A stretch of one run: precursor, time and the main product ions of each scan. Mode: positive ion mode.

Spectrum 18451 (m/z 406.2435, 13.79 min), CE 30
Peak m/z  Relative intensity
73.1835  74
77.1888  71
81.5281  75
88.1124  100
96.4511  75
187.9778  73
195.9905  87

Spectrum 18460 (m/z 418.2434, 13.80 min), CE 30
Peak m/z  Relative intensity
53.0304  90
88.1118  100
209.2684  81
375.6836  97

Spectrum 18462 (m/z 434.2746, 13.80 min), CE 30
Peak m/z  Relative intensity
54.6711  50
85.2418  45
86.7653  48
88.1122  100
124.9902  47

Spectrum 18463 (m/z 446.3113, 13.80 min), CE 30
Peak m/z  Relative intensity
66.0761  37
74.0963  38
88.1120  100
102.1275  39
143.9382  36
179.8311  44

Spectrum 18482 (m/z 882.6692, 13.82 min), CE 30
Peak m/z  Relative intensity
124.9997  2
184.0732  100
824.6212  8
874.3282  1

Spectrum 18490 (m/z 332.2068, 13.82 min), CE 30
Peak m/z  Relative intensity
88.1118  100
123.0802  79
128.2012  92
144.2751  75

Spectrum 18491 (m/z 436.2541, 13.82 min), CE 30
Peak m/z  Relative intensity
75.3932  16
76.4206  19
135.5948  16
149.0234  100
167.0339  30
170.2387  25
196.3824  19
228.3132  30
419.4635  20

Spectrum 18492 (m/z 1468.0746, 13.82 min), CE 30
Peak m/z  Relative intensity
184.0735  7
201.1642  3
307.2986  3
359.2581  33
392.2934  12
577.5187  100
578.5225  7
656.4159  4
978.0114  3
1224.9468  3

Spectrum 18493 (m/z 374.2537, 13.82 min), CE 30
Peak m/z  Relative intensity
88.1121  100
140.2089  79
208.0676  76
341.1068  70

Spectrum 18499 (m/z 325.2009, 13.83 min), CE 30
Peak m/z  Relative intensity
72.0751  85
80.9199  100
146.0696  100
163.1158  95

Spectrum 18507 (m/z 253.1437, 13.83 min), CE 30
Peak m/z  Relative intensity
54.3753  74
67.3635  67
75.4306  76
75.5371  71
94.3377  71
115.0750  95
201.6862  100
234.3614  96

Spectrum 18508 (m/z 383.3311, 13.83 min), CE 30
Peak m/z  Relative intensity
73.3531  26
79.6305  22
128.5751  25
150.6777  23
383.3318  100

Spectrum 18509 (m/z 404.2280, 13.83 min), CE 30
Peak m/z  Relative intensity
54.0606  45
88.1121  100
258.7267  54
360.9131  47
386.4177  45

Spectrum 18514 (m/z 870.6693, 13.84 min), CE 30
Peak m/z  Relative intensity
142.3247  6
162.0393  7
184.0729  100
276.6194  6

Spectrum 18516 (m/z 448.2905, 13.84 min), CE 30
Peak m/z  Relative intensity
59.0602  32
88.1120  100
143.9883  26
190.0424  29
239.9068  31
241.9939  27
284.1476  28

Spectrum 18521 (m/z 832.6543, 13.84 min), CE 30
Peak m/z  Relative intensity
99.1385  4
184.0731  100
227.2814  4
240.8625  5
269.7844  4
774.6018  5

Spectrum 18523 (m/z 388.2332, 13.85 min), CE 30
Peak m/z  Relative intensity
57.6075  34
88.1120  100
98.8194  31
135.4261  33
208.0361  33

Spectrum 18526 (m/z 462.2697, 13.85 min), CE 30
Peak m/z  Relative intensity
65.2625  53
68.2515  61
88.1121  100
90.3733  49
123.0461  57
123.9204  48
148.6967  51

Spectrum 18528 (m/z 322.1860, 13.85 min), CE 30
Peak m/z  Relative intensity
160.9289  100

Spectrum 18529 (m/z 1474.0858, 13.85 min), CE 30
Peak m/z  Relative intensity
500.9382  8
521.9434  9
565.1891  8
577.5201  80
615.5366  100

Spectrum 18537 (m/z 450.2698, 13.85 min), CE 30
Peak m/z  Relative intensity
64.0863  54
88.1118  100
231.2366  60
310.7785  58
410.4172  63
414.1760  66
421.0744  75

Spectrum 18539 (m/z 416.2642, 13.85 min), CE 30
Peak m/z  Relative intensity
88.1121  100
109.6420  54
135.0825  58
239.7697  60

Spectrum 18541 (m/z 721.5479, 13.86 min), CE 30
Peak m/z  Relative intensity
172.8478  12
219.1997  11
578.5204  28
579.5276  38
580.5283  100

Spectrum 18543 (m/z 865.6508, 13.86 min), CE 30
Peak m/z  Relative intensity
184.0737  94
262.0536  50
368.3518  100
377.2401  58
417.7789  51
865.6557  69

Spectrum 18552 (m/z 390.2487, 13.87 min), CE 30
Peak m/z  Relative intensity
66.7801  11
116.8592  12
149.0234  100
205.8136  12
264.5284  12
289.4261  12

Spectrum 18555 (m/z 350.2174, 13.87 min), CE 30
Peak m/z  Relative intensity
116.9933  85
120.3976  96
206.3788  91
209.7984  100
210.1959  97
235.4427  92

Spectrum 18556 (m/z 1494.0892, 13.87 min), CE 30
Peak m/z  Relative intensity
184.0732  81
185.0758  5
262.8043  3
265.2520  7
307.2975  4
339.2856  4
359.2581  30
392.2931  11
444.0595  4
603.5349  100
604.5384  11
1027.7728  4

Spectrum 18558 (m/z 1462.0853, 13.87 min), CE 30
Peak m/z  Relative intensity
184.0739  4
265.2524  8
308.2961  3
339.2922  3
577.4315  1
577.5190  95
577.6367  4
578.5311  10
578.6251  2
603.4075  4
603.5345  100
604.5398  9
659.3403  2

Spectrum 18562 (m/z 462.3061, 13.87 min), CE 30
Peak m/z  Relative intensity
143.0614  83
148.1047  99
406.4423  100

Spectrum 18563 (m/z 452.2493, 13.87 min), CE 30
Peak m/z  Relative intensity
51.3892  83
54.6866  82
58.8448  85
61.7171  87
93.9077  88
126.6073  94
291.4551  100
310.3609  83
384.5378  90
402.5070  94

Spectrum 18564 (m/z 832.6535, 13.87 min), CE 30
Peak m/z  Relative intensity
125.0993  4
146.9822  12
184.0731  100
185.0766  12
206.8851  5
651.5372  8

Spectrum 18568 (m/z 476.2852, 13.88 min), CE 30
Peak m/z  Relative intensity
56.1554  70
68.4956  94
78.6337  100
78.6656  95
86.6845  75
135.8703  80
164.3625  84
264.9294  76

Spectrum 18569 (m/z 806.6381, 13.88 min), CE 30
Peak m/z  Relative intensity
88.3542  3
113.3093  3
123.3955  3
184.0732  100
219.4380  3
631.8649  4

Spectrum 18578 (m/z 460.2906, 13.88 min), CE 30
Peak m/z  Relative intensity
103.9945  56
159.0652  100
401.8678  52
454.4303  44

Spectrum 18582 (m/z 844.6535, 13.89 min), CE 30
Peak m/z  Relative intensity
184.0732  100
195.2304  2
461.2145  2
674.4512  2
786.5926  8

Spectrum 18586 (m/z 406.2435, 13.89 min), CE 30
Peak m/z  Relative intensity
72.9550  100
77.8418  96
130.6992  93
207.8919  82

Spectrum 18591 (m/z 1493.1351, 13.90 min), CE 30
Peak m/z  Relative intensity
184.0732  100
185.0756  6
359.2567  2
407.0317  1
451.8694  1
463.2907  1
603.5345  7
638.2351  1
749.5981  2
774.6011  3
775.6204  3

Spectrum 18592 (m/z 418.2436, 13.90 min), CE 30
Peak m/z  Relative intensity
53.8205  85
71.3815  78
85.3589  83
362.9943  100

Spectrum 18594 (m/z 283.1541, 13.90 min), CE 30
Peak m/z  Relative intensity
55.7974  91
79.2005  82
103.6369  85
109.1011  100
128.9237  75
192.7504  88

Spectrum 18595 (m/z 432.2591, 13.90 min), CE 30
Peak m/z  Relative intensity
58.0087  32
63.8712  31
88.1120  100
208.5660  32
220.6435  34
357.6164  30
411.5573  31
425.7628  28

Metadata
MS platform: Thermo Orbitrap ID-X Tribrid
Study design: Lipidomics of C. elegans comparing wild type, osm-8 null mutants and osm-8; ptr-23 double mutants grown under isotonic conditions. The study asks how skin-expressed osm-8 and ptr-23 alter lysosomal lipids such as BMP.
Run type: pooled QC
Method: positive mode lipidomics, C18
Sample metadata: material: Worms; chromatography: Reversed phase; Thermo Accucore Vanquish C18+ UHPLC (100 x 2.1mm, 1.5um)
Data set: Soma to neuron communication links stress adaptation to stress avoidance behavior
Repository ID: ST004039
